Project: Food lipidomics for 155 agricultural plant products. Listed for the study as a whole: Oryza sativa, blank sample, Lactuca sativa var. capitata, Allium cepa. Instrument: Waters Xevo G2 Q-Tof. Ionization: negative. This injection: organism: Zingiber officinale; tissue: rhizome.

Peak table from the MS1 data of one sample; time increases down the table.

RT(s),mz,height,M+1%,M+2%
79,581.305,1.0e3,-,-
80,317.211,2.7e3,-,-
80,158.975,9.6e2,-,-
80,509.306,9.3e2,-,-
80,388.246,1.7e3,25,-
80,356.226,1.1e3,-,-
80,401.251,1.1e3,-,-
80,501.279,9.9e2,-,-
81,349.238,2.9e4,26,-
81,347.222,2.6e3,20,-
81,385.215,1.4e3,-,-
81,356.222,1.4e3,-,-
81,824.346,1.4e3,45,-
81,346.211,1.3e3,-,-
81,415.261,1.2e3,-,-
82,351.250,2.5e3,-,-
82,400.251,2.4e3,-,-
82,193.087,1.3e3,-,-
82,319.225,1.3e3,26,-
82,457.309,1.2e3,34,-
82,387.223,1.2e3,-,-
82,158.971,9.7e2,-,-
83,176.843,2.8e3,-,-
83,402.265,2.1e3,-,-
85,510.082,1.5e3,38,84
86,462.267,2.1e3,42,21
86,158.975,1.0e3,-,-
86,287.161,9.6e2,-,-
87,319.194,9.6e2,-,-
88,503.292,2.1e3,34,-
89,295.228,1.1e3,-,-
90,197.805,9.4e2,-,-
91,416.281,3.7e3,-,-
91,397.251,1.6e3,-,-
91,591.330,1.3e3,-,-
91,375.259,1.1e3,-,-
91,158.974,1.1e3,-,-
92,591.338,1.3e3,-,-
92,221.842,1.2e3,-,-
92,325.184,2.5e3,21,-
